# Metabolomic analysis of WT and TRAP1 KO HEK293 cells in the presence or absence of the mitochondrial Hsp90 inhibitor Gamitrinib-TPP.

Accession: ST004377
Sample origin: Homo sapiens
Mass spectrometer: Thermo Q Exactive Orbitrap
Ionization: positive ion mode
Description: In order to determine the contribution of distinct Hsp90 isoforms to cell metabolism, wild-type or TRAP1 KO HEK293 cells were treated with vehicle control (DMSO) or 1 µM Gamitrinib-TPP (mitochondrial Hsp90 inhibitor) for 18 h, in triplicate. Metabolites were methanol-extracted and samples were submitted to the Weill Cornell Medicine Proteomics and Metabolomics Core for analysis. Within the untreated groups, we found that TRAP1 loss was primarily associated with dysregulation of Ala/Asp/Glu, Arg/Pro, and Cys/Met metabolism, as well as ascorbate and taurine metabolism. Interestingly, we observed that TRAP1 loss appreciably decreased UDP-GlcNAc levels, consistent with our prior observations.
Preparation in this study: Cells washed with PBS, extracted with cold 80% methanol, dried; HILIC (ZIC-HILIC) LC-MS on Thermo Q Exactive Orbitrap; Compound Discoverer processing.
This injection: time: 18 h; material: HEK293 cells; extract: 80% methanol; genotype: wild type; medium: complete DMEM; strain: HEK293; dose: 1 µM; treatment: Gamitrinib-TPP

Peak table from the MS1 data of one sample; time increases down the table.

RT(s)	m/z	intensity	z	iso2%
220	237.135	1.6e4	-	-
220	165.088	1.5e4	-	-
221	161.092	5.0e4	-	-
231	165.925	2.4e4	-	-
231	168.090	2.2e4	-	-
236	140.057	2.7e4	-	-
238	139.098	1.9e4	-	-
240	197.103	2.5e4	-	-
240	141.091	2.2e4	-	-
243	260.186	5.8e4	-	-
246	126.066	1.9e5	-	-
247	188.092	3.6e4	-	-
248	126.077	8.9e4	-	-
248	127.061	4.6e4	-	-
248	111.067	3.7e4	-	-
248	135.067	3.6e4	-	-
248	203.183	2.0e4	-	-
248	93.045	1.7e4	-	-
248	129.041	1.6e4	-	-
250	127.073	2.1e5	-	-
250	113.046	4.9e4	-	-
250	108.056	2.5e4	-	-
250	98.071	2.3e4	-	-
250	134.071	1.6e4	-	-
250	122.071	1.5e4	-	-
252	134.060	2.5e5	-	-
252	149.082	1.8e4	-	-
254	264.099	1.6e4	-	-
258	263.096	1.2e5	-	-
258	302.196	4.9e4	-	-
258	170.066	1.5e4	-	-
259	170.091	4.3e4	-	-
259	151.061	4.3e4	-	-
259	215.091	2.2e4	-	-
259	170.068	1.5e4	-	-
260	399.027	1.3e5	1	-
260	207.081	1.6e4	-	-
261	196.078	8.3e4	1	-
261	124.076	6.0e4	-	-
261	213.092	5.5e4	-	-
